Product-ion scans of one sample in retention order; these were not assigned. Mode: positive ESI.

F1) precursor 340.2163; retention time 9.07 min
peak_mz	Abundance
96.0843	688
96.0905	755
97.0579	710
97.0641	599
101.0588	599
102.1278	999
102.1342	932
121.0983	710
121.1053	599
125.1076	955
125.1147	777
147.0713	577
169.0880	688
171.0841	644
186.1293	621
205.0876	644
225.1270	710
333.6952	733

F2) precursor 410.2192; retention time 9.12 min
peak_mz	Abundance
124.0726	537
140.0258	760
140.0334	939
140.0409	552
158.0351	567
162.9915	760
162.9996	999
163.0077	790
185.0996	537
185.1083	522
186.2246	537
195.0986	716
195.1075	656
214.0975	507
214.1068	507
241.1935	581
311.2205	507
311.2317	581

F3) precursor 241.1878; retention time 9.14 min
peak_mz	Abundance
97.9672	446
102.0892	482
102.1213	571
102.1278	660
129.0594	482
129.0666	464
133.0947	839
133.1020	981
133.1094	482
137.0880	518
152.9122	464
153.0615	446
165.0656	589
165.0738	553
171.1090	981
171.1173	999
179.0497	535
179.9091	518

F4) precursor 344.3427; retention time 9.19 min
peak_mz	Abundance
102.0957	605
103.0927	152
120.1010	999
123.1054	158
135.1024	137
150.1370	168
159.0908	179
161.0513	152
171.1090	158
189.0432	189
214.9812	147
217.0909	242
227.0273	163
300.3155	205
301.3178	142
315.0302	184
344.3478	883

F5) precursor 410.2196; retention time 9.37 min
peak_mz	Abundance
105.0623	635
105.0688	607
156.1252	458
156.1332	486
159.0988	560
159.1068	654
159.1148	514
184.1073	598
184.1159	999
184.1245	794
186.1293	476
204.1700	495
204.1791	635
236.1407	476
236.1504	560
240.1688	448
240.1786	476
410.2204	719

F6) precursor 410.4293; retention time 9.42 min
peak_mz	Abundance
98.0615	296
107.9988	322
121.0494	372
121.0983	322
133.0874	364
147.1021	271
153.0851	296
164.0798	262
185.0824	322
186.1380	305
187.1096	440
195.0986	999
200.1248	296
200.9972	254
232.0982	279
240.1983	254
242.1907	728
252.1347	262

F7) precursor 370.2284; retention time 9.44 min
peak_mz	Abundance
119.0870	469
155.9824	469
169.0880	469
169.0962	438
171.1090	469
171.1173	408
201.1503	601
201.1593	856
201.1683	999
201.1773	724
201.9528	428
201.9618	673
201.9708	581
209.1364	500
225.1461	428
241.1935	418
244.1218	489
244.1317	438

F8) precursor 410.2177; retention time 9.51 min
peak_mz	Abundance
109.0972	335
133.1094	371
171.1090	339
172.1074	570
174.1380	362
186.1293	416
195.0986	339
197.1263	339
198.1263	344
204.1791	999
210.1111	384
225.1461	357
237.1274	335
240.1688	945
242.1907	615
256.1440	416
290.1348	335
291.1308	375

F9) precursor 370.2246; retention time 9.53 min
peak_mz	Abundance
109.0972	409
157.1026	329
168.0984	375
169.0962	465
171.1007	624
173.1254	369
183.1091	823
195.1163	517
197.1263	732
211.1434	528
212.1228	329
213.1136	426
225.1556	346
226.1191	358
239.1364	465
239.1757	999
241.1935	392
281.1829	375

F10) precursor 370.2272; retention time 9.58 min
peak_mz	Abundance
105.0688	454
105.0753	414
119.0801	424
119.0870	394
140.0258	585
140.0334	585
140.0409	404
140.0709	363
171.1007	414
171.1090	454
175.1283	737
175.1367	999
175.1451	706
225.1651	373
239.1561	394
239.1659	717
239.1757	656
271.2406	434

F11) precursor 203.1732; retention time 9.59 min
peak_mz	Abundance
103.0540	500
115.0467	999
117.0719	841
166.0544	789

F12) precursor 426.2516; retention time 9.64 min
peak_mz	Abundance
133.9533	198
133.9607	207
162.9753	215
162.9834	207
167.1118	198
183.0575	207
183.0661	344
183.0747	250
184.0987	198
184.1073	319
184.1159	250
191.1798	224
251.1172	207
260.1438	233
287.0384	250
287.0491	267
411.6752	999
411.7526	861

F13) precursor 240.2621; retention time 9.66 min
peak_mz	Abundance
102.1213	999
103.0154	364
105.0688	526
110.1012	446
111.0428	486
124.0443	500
128.0513	351
129.0666	945
131.0802	351
132.0490	283
136.0786	364
162.0604	338
165.0656	675
169.0880	364
177.0836	405
202.0611	446

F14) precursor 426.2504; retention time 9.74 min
peak_mz	Abundance
95.0846	477
95.0908	375
121.0983	375
149.1271	386
189.1567	329
195.0897	500
195.0986	522
267.1144	363
267.1248	568
267.1352	397
268.2782	386
311.9379	409
311.9492	397
342.3002	386
411.6752	999
411.7268	363
411.7526	636
426.2471	477

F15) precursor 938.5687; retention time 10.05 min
peak_mz	Abundance
114.0883	529
173.0836	899
225.1175	629
230.0997	490
371.1791	500
411.6752	959
411.7525	999
455.1884	509
455.2291	490
484.3113	390
557.0743	390
649.8647	519
674.4426	430
745.5110	460
784.4870	380
902.5444	809
920.5657	599
934.5309	460

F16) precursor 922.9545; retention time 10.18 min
peak_mz	Abundance
177.0836	426
177.0920	351
337.0214	379
350.1942	453
350.2061	426
355.2036	500
355.2156	500
411.6752	999
411.7525	629
439.2203	379
439.2336	481
514.3371	509
514.3515	490
514.3659	435
649.8324	999
649.8647	481
649.9619	481
698.4692	342

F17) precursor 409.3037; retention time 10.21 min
peak_mz	Abundance
155.0795	358
169.0880	255
195.1074	999
196.1022	275
209.1272	263
213.1229	465
225.1270	226
251.1776	395
266.1603	576
267.1663	682
295.1977	341
307.1890	407
309.2182	284
321.2149	251

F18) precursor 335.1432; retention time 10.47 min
peak_mz	Abundance
95.0660	168
95.0722	215
102.1149	191
119.0454	215
122.0577	197
125.9971	155
131.0802	161
139.9807	155
151.0254	174
153.0143	185
156.9833	293
158.1229	215
158.9786	999
169.9893	161
171.9658	239
174.9854	174
180.0880	197
203.0010	174

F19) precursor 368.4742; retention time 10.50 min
peak_mz	Abundance
95.0846	883
95.0908	999
95.0970	680
97.0954	622
102.1277	637
109.0906	507
109.0972	912
109.1038	796
140.0258	637
140.0333	767
186.1119	622
186.1206	825
201.1503	709
201.1593	869
201.1683	695
201.1773	637
237.1567	565
237.1665	782

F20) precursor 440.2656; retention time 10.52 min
peak_mz	Abundance
107.9724	266
127.0901	253
133.0800	253
135.1245	260
163.1537	206
171.0758	180
178.0398	200
321.2491	220
408.2419	999
409.2433	340
411.6752	666
411.7525	426

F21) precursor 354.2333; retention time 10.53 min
peak_mz	Abundance
95.0784	408
95.0846	355
105.0493	421
109.0906	670
109.0972	999
109.1038	841
109.1105	368
133.0947	776
133.1020	855
133.1093	394
137.1251	394
137.1326	394
151.1347	342
185.0823	355
185.0910	342
201.1503	421
201.1593	342
229.1181	394

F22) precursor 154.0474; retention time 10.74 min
peak_mz	Abundance
100.3322	594
100.3386	999
100.3450	675
100.3513	270

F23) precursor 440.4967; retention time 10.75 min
peak_mz	Abundance
102.1213	232
102.1277	223
147.0559	232
149.0418	232
152.9672	250
152.9751	321
180.9498	223
201.1323	250
232.0401	241
284.9333	241
284.9440	232
408.2162	232
408.2547	285
408.2675	366
408.2803	250
411.6752	999
411.7267	285
411.7525	535

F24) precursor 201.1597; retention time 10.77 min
peak_mz	Abundance
100.1034	529
100.1097	999
100.1161	823
100.1224	353
110.0145	558
110.0212	558
131.0802	617
131.0874	588
133.0654	500
133.0727	823
133.0800	646
150.9396	323
150.9474	764
150.9552	764
150.9630	323
190.0662	353

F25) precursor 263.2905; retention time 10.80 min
peak_mz	Abundance
95.0413	211
95.0475	248
105.0623	394
107.0440	233
119.0800	547
123.0349	394
133.0580	241
135.0360	314
137.0582	357
147.0328	430
149.0728	365
151.0332	387
151.0567	284
160.0454	350
161.0513	999
163.0563	226
164.0391	766
175.0778	262

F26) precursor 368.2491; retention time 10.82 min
peak_mz	Abundance
114.0543	999
128.9584	749
133.0947	475
140.0258	799
161.1319	524
174.1295	425
185.1255	599
187.1009	599
207.0750	450
210.1387	799
239.1757	799
242.2104	624
243.2097	774

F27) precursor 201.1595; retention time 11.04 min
peak_mz	Abundance
118.0704	333
118.0773	416
145.9566	666
145.9643	999
145.9720	708

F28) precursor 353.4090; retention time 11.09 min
peak_mz	Abundance
95.0784	619
95.0846	999
95.0908	939
95.0970	500
97.0954	749
97.1016	879
97.1079	509
109.0906	729
109.0972	969
109.1038	719
114.9310	380
222.0218	470
222.0312	430
222.0407	380
222.0502	390
222.0596	380
256.0118	450
256.0219	460

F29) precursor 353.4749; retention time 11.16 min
peak_mz	Abundance
95.0722	317
95.0784	432
95.0846	432
95.0908	327
96.0780	336
96.0843	547
96.0905	375
153.0929	317
153.1008	375
194.1594	307
222.0218	547
222.0312	989
222.0407	999
222.0502	672
222.0596	317
223.0355	307
223.0450	471
223.0544	375

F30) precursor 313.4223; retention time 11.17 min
peak_mz	Abundance
95.0970	137
95.1032	152
102.1213	999
103.1314	131
107.0834	289
109.0972	221
139.0431	110
147.0713	105
155.0004	126
160.8902	174
171.9991	158
189.0519	300
189.0956	147
190.0487	179
191.0481	168
208.0083	105

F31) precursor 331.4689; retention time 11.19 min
peak_mz	Abundance
95.0722	302
95.0784	816
95.0846	999
95.0908	626
95.0970	225
102.1213	464
109.0972	992
111.1164	352
145.0985	176
156.9753	169
158.9786	211
159.0587	155
160.1177	267
165.0085	197
169.9727	190
171.9824	197
174.9938	352
176.9821	176

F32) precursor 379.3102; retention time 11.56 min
peak_mz	Abundance
95.0784	642
101.0523	761
121.0913	714
121.0983	999
125.1359	761
135.1098	951
135.1171	809
136.1230	785
139.1105	833
143.1012	880
155.1190	666
155.1270	690
161.9714	738
161.9795	738
197.0906	714
214.0046	928
259.2329	714
286.9953	833

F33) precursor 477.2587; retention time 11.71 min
peak_mz	Abundance
181.0096	606
181.0181	999
181.0267	896
181.0352	420
183.0145	475
183.0231	413
214.0231	310
241.0257	407
241.0356	344
395.1949	379
395.2075	469
395.2201	331
411.6751	772
411.7267	331
411.7525	386
413.1971	544
413.2100	538
413.2229	310

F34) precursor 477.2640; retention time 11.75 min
peak_mz	Abundance
157.9952	392
159.9892	401
169.0219	756
169.0549	318
171.0093	280
172.0157	299
181.0181	999
183.0231	392
196.0577	327
199.0212	504
213.0116	364
297.8990	364
396.2308	495
397.1922	327
411.6751	896
411.7525	560
413.2229	691
414.2047	439

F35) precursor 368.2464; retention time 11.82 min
peak_mz	Abundance
109.1038	585
114.9650	731
137.0582	585
155.9745	536
183.1434	560
201.1773	999
201.9707	707
211.9932	536
214.0789	731
221.1331	585
236.0918	731
298.1731	439
312.8583	390

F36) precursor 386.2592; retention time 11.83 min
peak_mz	Abundance
102.1277	546
105.0818	593
119.0454	372
119.0870	360
123.1194	476
124.0301	360
126.0470	430
128.0657	558
133.0947	418
139.0356	964
154.0452	918
161.1319	616
169.1045	372
201.1593	488
203.1729	999
226.1191	523
239.1757	418
309.2181	372

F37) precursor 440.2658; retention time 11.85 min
peak_mz	Abundance
112.0287	250
113.0595	260
126.0398	230
126.0470	230
167.0461	250
178.0483	240
201.9978	310
202.0069	320
202.0159	240
229.1854	290
231.0254	270
231.0351	350
263.1125	300
263.1228	270
312.2184	230
411.6751	999
411.7267	360
411.7525	999

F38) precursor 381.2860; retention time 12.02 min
peak_mz	Abundance
102.1213	999
124.1150	361
140.9894	305
156.9832	347
157.0946	305
191.1622	278
214.0138	541
215.8854	305
215.9974	458
217.9994	486
257.0696	250
378.3467	236

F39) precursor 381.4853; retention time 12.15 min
peak_mz	Abundance
95.0784	397
95.0846	646
95.0908	852
95.0970	823
95.1032	426
96.0842	749
96.0905	999
96.0967	617
97.1016	602
97.1079	676
97.1142	514
110.0945	617
110.1011	793
110.1078	558
121.0983	411
123.1053	588
123.1124	764
123.1194	485

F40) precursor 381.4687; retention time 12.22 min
peak_mz	Abundance
95.0722	325
95.0784	558
95.0846	546
95.0908	279
109.0972	999
111.1164	395
126.9756	325
130.8621	279
131.0729	349
157.9952	407
179.1772	349
195.0985	337
201.1502	395
214.0045	290
215.1768	383
215.9974	290
232.9989	302
310.3135	302

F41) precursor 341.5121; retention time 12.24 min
peak_mz	Abundance
95.0598	473
95.0660	543
95.0846	491
95.0908	368
102.1277	386
160.9626	596
160.9707	999
160.9788	683
174.9602	368
188.9908	473
188.9995	403
194.7793	438
217.1844	421
217.1937	666
217.2031	421
283.0069	438
283.0175	596
283.0282	403

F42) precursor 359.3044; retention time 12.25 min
peak_mz	Abundance
95.0722	376
95.0784	766
95.0846	897
95.0908	616
95.0970	226
97.0891	609
97.0954	999
97.1016	910
97.1079	438
102.1277	192
102.1341	198
109.0972	356
109.1038	363
109.1104	240
110.1011	226
111.1097	260
142.0320	192
189.9786	198

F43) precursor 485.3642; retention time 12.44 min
peak_mz	Abundance
102.1213	619
105.0362	261
157.0946	500
183.0574	369
195.0719	391
301.1744	315
411.6751	999
411.7267	304
411.7524	608
434.3093	304
452.1988	293
483.3473	641

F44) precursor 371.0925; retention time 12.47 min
peak_mz	Abundance
121.1123	705
133.0873	823
133.0947	940
133.1020	735
163.1374	705
163.1455	881
167.1035	999
167.1117	676
183.0317	735
183.0403	970
189.9611	793
203.1005	705
205.9433	705
218.1588	735
264.9907	793
266.9171	705
281.0444	735
286.0278	735

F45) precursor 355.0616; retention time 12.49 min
peak_mz	Abundance
102.1213	999
119.0870	782
225.0412	521
246.1004	543
263.1640	348
280.9486	500
312.8583	261
313.0942	261

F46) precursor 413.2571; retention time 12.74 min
peak_mz	Abundance
145.0985	129
150.0281	206
156.9832	922
158.9866	834
184.9873	149
241.0257	999
252.9723	469
253.9531	180
259.2124	149
411.3401	139
411.6751	515
411.7267	185
411.7524	412

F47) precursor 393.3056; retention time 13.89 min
peak_mz	Abundance
95.0784	191
95.0846	321
95.0908	246
109.1038	391
157.1264	206
183.1090	181
199.1197	271
229.1373	261
241.1638	381
253.1440	206
254.1454	221
268.1741	999
269.1734	356

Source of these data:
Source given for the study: Fungi
Acquired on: micrOTOF
Study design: Crude extracts of fungal strains isolated from the root endosphere of various plant species across Europe were profiled by UPLC-HR-ESI-MS/MS for chemotaxonomy. Each run is a different strain grown in pure culture, so there is no designed comparison between conditions.
Preparation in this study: Crude extracts of fungal pure cultures analysed by UPLC-HR-ESI-MS/MS on a micrOTOF instrument.
Method: UPLC-HR-ESI-MS/MS micrOTOF
Setting: root endosphere of plants, Europe
Material: crude extract of pure culture
Title: Metabolomics-based chemotaxonomy of root endophytic fungi - UPLC-HR-ESI-MS/MS dataset
